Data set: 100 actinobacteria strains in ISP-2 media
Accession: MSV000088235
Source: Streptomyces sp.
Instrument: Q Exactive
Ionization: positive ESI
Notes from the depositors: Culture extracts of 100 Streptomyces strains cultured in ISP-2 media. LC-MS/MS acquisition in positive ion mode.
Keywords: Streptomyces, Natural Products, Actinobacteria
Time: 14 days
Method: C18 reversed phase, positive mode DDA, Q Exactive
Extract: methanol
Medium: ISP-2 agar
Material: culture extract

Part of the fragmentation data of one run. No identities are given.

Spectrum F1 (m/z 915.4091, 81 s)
129.1022 : 31; 186.1236 : 37; 187.0712 : 12; 230.1136 : 20; 244.0928 : 18; 268.1293 : 9; 297.1562 : 9; 301.1503 : 14; 315.1664 : 8; 325.1504 : 20; 343.1618 : 7; 405.1990 : 8; 454.1923 : 13; 462.2196 : 19; 493.2033 : 7; 497.1996 : 6; 511.2151 : 13; 586.2417 : 8; 614.2791 : 6; 621.2983 : 7; 639.3095 : 7; 657.3196 : 6; 667.3022 : 8; 685.3158 : 7; 750.3419 : 13; 768.3525 : 30; 897.3926 : 10; 915.4046 : 100

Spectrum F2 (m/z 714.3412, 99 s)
214.1185 : 4; 270.1085 : 17; 339.1298 : 6; 358.0906 : 8; 367.1254 : 11; 384.1510 : 21; 438.1981 : 7; 455.2252 : 17; 466.1935 : 20; 483.2196 : 40; 484.2202 : 5; 523.2144 : 7; 540.2416 : 5; 541.2245 : 5; 558.2518 : 100; 559.2549 : 15

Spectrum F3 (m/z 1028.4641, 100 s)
214.1183 : 24; 230.1136 : 100; 297.1557 : 14; 301.1504 : 48; 325.1507 : 28; 396.1883 : 21; 440.1779 : 22; 457.2034 : 14; 497.1992 : 27; 515.2101 : 31; 525.1940 : 14; 569.2568 : 18; 586.2450 : 20; 611.2417 : 15; 612.2247 : 29; 629.2515 : 15; 683.2519 : 17; 693.2838 : 35; 700.3306 : 26; 710.3121 : 30; 711.2942 : 52; 728.3196 : 42; 754.3362 : 25; 764.3201 : 34; 781.3458 : 27; 782.3317 : 79; 783.3357 : 17; 799.3586 : 58

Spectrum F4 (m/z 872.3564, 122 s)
110.0713 : 100; 129.1022 : 6; 183.1492 : 6; 215.1391 : 5; 217.1178 : 7; 221.1031 : 9; 227.0661 : 7; 239.1140 : 24; 245.0768 : 13; 249.0977 : 5; 267.1085 : 16; 352.1978 : 39; 370.2085 : 33; 374.1190 : 11; 378.1408 : 6; 481.2389 : 6; 503.1626 : 6; 612.2250 : 15; 640.2205 : 51; 641.2257 : 6; 670.3405 : 5; 697.2419 : 9; 723.2567 : 10; 741.2682 : 32; 836.3434 : 8; 854.3517 : 42; 855.3502 : 9; 872.3581 : 51

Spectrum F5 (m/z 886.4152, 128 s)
195.1127 : 4; 227.1025 : 5; 296.1240 : 5; 296.1602 : 5; 324.1553 : 26; 409.2441 : 6; 437.2394 : 15; 522.2192 : 8; 551.2820 : 8; 573.2877 : 6; 635.3032 : 5; 653.3138 : 13; 670.3405 : 100; 671.3438 : 16

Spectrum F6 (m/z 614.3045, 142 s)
110.0713 : 7; 120.0808 : 5; 129.1021 : 67; 229.1546 : 100; 230.1579 : 5; 245.1130 : 6; 273.1191 : 15; 285.1230 : 5; 350.1345 : 8; 358.2084 : 8; 368.1443 : 11; 368.1931 : 4; 386.1548 : 5; 386.2025 : 5; 483.2096 : 5; 614.3028 : 15

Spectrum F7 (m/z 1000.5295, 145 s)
129.1021 : 16; 199.1075 : 7; 227.1026 : 35; 230.1134 : 21; 239.1500 : 12; 240.1344 : 16; 257.1611 : 9; 303.2025 : 37; 310.1395 : 21; 328.1503 : 26; 345.1767 : 10; 358.2086 : 12; 413.2504 : 6; 414.2334 : 7; 431.2609 : 9; 438.1981 : 23; 456.2087 : 51; 532.3088 : 20; 566.2928 : 8; 584.3037 : 65; 585.3065 : 8; 641.3265 : 9; 740.3945 : 10; 758.4042 : 88; 759.4073 : 15; 883.4529 : 7; 982.5209 : 10; 1000.5303 : 100

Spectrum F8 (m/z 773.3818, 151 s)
147.0764 : 9; 167.0815 : 5; 169.0970 : 4; 169.1335 : 26; 197.1283 : 29; 244.1291 : 100; 245.1329 : 4; 263.1025 : 4; 266.1497 : 5; 284.1239 : 7; 315.1660 : 12; 334.1397 : 8; 344.1970 : 10; 355.1975 : 7; 383.1924 : 17; 388.1871 : 4; 413.2181 : 12; 431.1926 : 6; 441.2132 : 6; 459.2234 : 37; 502.2659 : 26; 530.2607 : 32; 531.2628 : 5; 773.3826 : 7

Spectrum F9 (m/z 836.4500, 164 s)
129.1022 : 31; 183.1489 : 2; 213.1230 : 1; 226.1187 : 2; 228.1707 : 12; 229.1548 : 4; 244.1294 : 2; 280.1655 : 2; 301.1501 : 3; 325.1875 : 2; 436.2555 : 5; 454.2643 : 1; 493.2775 : 2; 511.2876 : 3; 529.2979 : 11; 533.2715 : 9; 551.2821 : 27; 552.2852 : 5; 590.2930 : 3; 608.3040 : 13; 609.3074 : 2; 628.3666 : 2; 705.3582 : 2; 723.3672 : 3; 818.4404 : 11; 819.4419 : 3; 836.4510 : 100

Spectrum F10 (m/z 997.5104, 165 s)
129.1021 : 17; 186.1237 : 6; 229.1546 : 9; 245.1132 : 10; 263.1398 : 7; 266.1245 : 7; 283.1765 : 23; 314.1709 : 33; 325.1502 : 9; 346.1505 : 9; 363.1767 : 12; 422.2037 : 11; 446.2141 : 11; 474.2099 : 81; 476.2617 : 6; 479.2245 : 11; 510.2556 : 8; 571.2651 : 15; 589.3081 : 8; 656.3522 : 33; 672.3553 : 9; 673.3578 : 7; 684.3467 : 100; 685.3488 : 14; 729.3781 : 7; 736.3627 : 9; 866.4068 : 7; 997.5035 : 66

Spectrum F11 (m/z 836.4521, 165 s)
110.0712 : 2; 129.1021 : 41; 183.1489 : 2; 213.1230 : 2; 226.1186 : 2; 228.1706 : 20; 229.1547 : 8; 244.1290 : 2; 296.1973 : 2; 301.1503 : 5; 325.1873 : 2; 436.2556 : 7; 454.2640 : 3; 511.2870 : 5; 529.2977 : 11; 533.2720 : 9; 551.2820 : 36; 552.2841 : 5; 590.2933 : 4; 608.3036 : 14; 609.3071 : 3; 624.3719 : 2; 628.3665 : 4; 705.3571 : 2; 723.3658 : 3; 818.4404 : 17; 819.4446 : 5; 836.4509 : 100

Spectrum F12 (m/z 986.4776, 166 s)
129.1022 : 6; 157.0971 : 8; 200.1391 : 4; 229.1542 : 4; 230.1135 : 8; 256.1292 : 7; 271.1401 : 42; 353.1451 : 10; 356.2305 : 9; 371.1560 : 39; 384.2244 : 7; 442.2301 : 7; 452.2134 : 4; 470.2242 : 26; 585.2518 : 14; 603.2619 : 100; 604.2659 : 14; 716.3445 : 8

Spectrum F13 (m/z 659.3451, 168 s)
129.1023 : 5; 217.1336 : 15; 245.1133 : 100; 246.1169 : 5; 268.1656 : 8; 387.2391 : 4; 489.2345 : 10

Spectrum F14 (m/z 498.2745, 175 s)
120.0808 : 5; 126.0551 : 6; 129.1022 : 13; 169.1336 : 55; 188.0705 : 5; 197.1284 : 58; 205.0972 : 7; 221.1284 : 5; 229.1546 : 8; 249.1236 : 5; 302.1499 : 55; 303.1534 : 5; 399.2028 : 100; 400.2061 : 15; 414.2017 : 5; 498.2721 : 6

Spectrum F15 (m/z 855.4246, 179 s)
195.1127 : 7; 213.1233 : 36; 310.1760 : 25; 350.1345 : 5; 407.2289 : 100; 408.2319 : 9; 447.1873 : 6

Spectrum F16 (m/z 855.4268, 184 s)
126.0548 : 5; 195.1127 : 8; 213.1232 : 36; 310.1761 : 21; 350.1344 : 4; 407.2289 : 100; 408.2323 : 8; 447.1878 : 5

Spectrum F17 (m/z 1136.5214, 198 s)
155.0814 : 5; 201.1230 : 6; 284.1239 : 43; 312.1551 : 6; 369.2130 : 19; 397.2079 : 57; 429.2343 : 8; 468.2816 : 11; 478.2655 : 6; 496.2762 : 37; 497.2355 : 5; 527.2112 : 4; 542.3188 : 5; 593.2932 : 7; 610.3192 : 15; 625.3192 : 17; 694.3408 : 5; 709.3882 : 11; 807.4247 : 9; 825.4348 : 100; 826.4376 : 17; 923.4119 : 30; 924.4135 : 5

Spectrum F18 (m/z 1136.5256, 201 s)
155.0814 : 5; 201.1231 : 6; 284.1241 : 41; 369.2129 : 16; 397.2081 : 55; 429.2345 : 7; 468.2820 : 10; 478.2656 : 5; 496.2764 : 34; 542.3169 : 4; 582.3246 : 5; 593.2941 : 6; 610.3201 : 14; 625.3189 : 16; 694.3394 : 5; 709.3882 : 9; 807.4252 : 8; 825.4348 : 100; 826.4376 : 15; 923.4121 : 28

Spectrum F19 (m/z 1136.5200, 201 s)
155.0814 : 5; 186.1238 : 4; 201.1234 : 7; 214.1185 : 5; 284.1240 : 40; 312.1553 : 6; 369.2133 : 17; 397.2079 : 52; 429.2339 : 7; 468.2818 : 9; 478.2655 : 6; 496.2765 : 35; 497.2343 : 4; 527.2099 : 4; 542.3185 : 4; 593.2930 : 9; 610.3188 : 11; 625.3195 : 14; 694.3378 : 5; 709.3867 : 11; 807.4230 : 8; 825.4346 : 100; 826.4380 : 16; 923.4115 : 33; 924.4210 : 6

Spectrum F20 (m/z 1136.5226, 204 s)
155.0816 : 6; 186.1236 : 6; 201.1230 : 6; 284.1243 : 34; 312.1554 : 5; 330.1655 : 5; 369.2144 : 14; 397.2079 : 53; 398.2111 : 4; 411.2246 : 4; 428.1442 : 5; 429.2344 : 6; 468.2812 : 11; 478.2657 : 5; 496.2764 : 38; 527.2094 : 4; 542.3188 : 5; 593.2924 : 5; 610.3179 : 14; 625.3191 : 15; 694.3405 : 8; 709.3863 : 7; 807.4220 : 8; 825.4352 : 100; 826.4355 : 20; 838.4244 : 4; 923.4112 : 30; 924.4117 : 6

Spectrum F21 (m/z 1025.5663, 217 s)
245.1129 : 7; 342.1810 : 13; 355.1611 : 5; 427.2701 : 5; 455.2650 : 17; 472.2914 : 6; 486.2710 : 5; 554.3332 : 4; 555.3294 : 5; 583.3237 : 53; 584.3265 : 8; 653.4017 : 7; 682.3920 : 14; 753.4652 : 6; 781.4601 : 29; 782.4634 : 6; 827.4295 : 100; 828.4323 : 21

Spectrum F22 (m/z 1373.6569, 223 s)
167.0815 : 8; 184.1080 : 5; 212.1029 : 43; 229.1547 : 100; 314.1500 : 6; 343.1975 : 7; 419.1923 : 8; 440.2503 : 60; 470.2033 : 7; 498.1969 : 8; 516.2067 : 14; 534.2192 : 45; 551.2468 : 5; 553.3340 : 11; 601.2584 : 6; 605.2567 : 11; 629.2932 : 5; 647.3032 : 11; 718.3420 : 7; 730.3437 : 6; 785.3080 : 5; 803.3209 : 10; 821.3313 : 19; 863.3765 : 5; 898.3936 : 5; 906.4199 : 8; 916.4041 : 22; 934.4145 : 29

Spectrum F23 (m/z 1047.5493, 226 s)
109.1314 : 1; 120.1465 : 1; 135.9481 : 1; 145.1795 : 1; 342.4166 : 1; 483.5861 : 1; 576.4345 : 1; 851.4287 : 3; 902.4715 : 1; 916.0193 : 1; 930.4636 : 3; 948.4792 : 11; 949.4816 : 2; 1029.5372 : 3; 1047.5480 : 100

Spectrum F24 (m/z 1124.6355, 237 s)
342.1812 : 14; 344.1815 : 10; 427.2704 : 5; 453.2126 : 4; 454.2299 : 7; 455.2651 : 18; 472.2916 : 8; 486.2711 : 6; 555.3292 : 5; 583.3238 : 62; 584.3275 : 7; 653.4025 : 7; 682.3923 : 17; 753.4656 : 6; 781.4609 : 35; 782.4647 : 6; 809.4172 : 5; 909.4710 : 4; 926.4977 : 100; 927.5008 : 19

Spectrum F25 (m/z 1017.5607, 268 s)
199.1076 : 14; 212.1028 : 17; 279.1702 : 8; 283.1400 : 53; 299.1717 : 13; 313.1508 : 13; 351.2025 : 8; 356.1925 : 12; 366.1773 : 11; 368.2294 : 14; 384.1876 : 100; 396.2241 : 39; 452.2505 : 9; 469.2769 : 46; 479.2615 : 32; 480.2436 : 11; 497.2717 : 77; 498.2754 : 8; 509.3076 : 12; 582.3600 : 16; 592.3453 : 29; 610.3560 : 30; 626.3160 : 8; 638.3516 : 10; 721.3873 : 18; 739.3983 : 32; 868.4548 : 8; 886.4680 : 8

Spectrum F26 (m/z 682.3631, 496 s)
115.0753 : 4; 123.0416 : 9; 123.0804 : 6; 209.0785 : 5; 525.1805 : 12; 581.2428 : 100; 582.2458 : 20; 583.2483 : 5; 584.2528 : 21; 585.2559 : 6; 637.3048 : 57; 638.3073 : 11

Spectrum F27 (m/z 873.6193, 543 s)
441.2975 : 91; 442.3015 : 9; 455.3133 : 100; 456.3159 : 13; 482.3231 : 4

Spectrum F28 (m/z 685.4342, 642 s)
103.0130 : 2; 123.0415 : 17; 135.9152 : 2; 137.0575 : 7; 163.0732 : 3; 164.0807 : 4; 181.0834 : 7; 193.0833 : 3; 195.0989 : 4; 197.0785 : 3; 209.0783 : 7; 223.0944 : 5; 237.1097 : 6; 239.1249 : 3; 251.1245 : 3; 253.1041 : 4; 253.1408 : 4; 255.1210 : 4; 267.1207 : 4; 326.3717 : 3; 341.1562 : 3; 367.1735 : 3; 412.6660 : 3; 587.4934 : 3; 685.4357 : 100

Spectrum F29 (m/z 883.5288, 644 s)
286.9902 : 100; 305.0009 : 6; 328.0167 : 4; 883.5277 : 49

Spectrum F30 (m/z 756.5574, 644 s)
120.9661 : 46; 164.0083 : 100; 226.9514 : 5; 345.2762 : 4; 415.2210 : 5; 593.5506 : 49; 594.5541 : 14; 615.4955 : 5; 615.5335 : 63; 616.5364 : 17; 713.4716 : 17; 713.5154 : 10; 714.4754 : 5; 756.5510 : 6

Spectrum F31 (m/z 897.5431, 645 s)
286.9902 : 100; 305.0006 : 5; 897.5436 : 49

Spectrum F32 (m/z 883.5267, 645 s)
226.9516 : 4; 271.0164 : 6; 286.9902 : 100; 305.0005 : 5; 328.0163 : 4; 883.5273 : 49
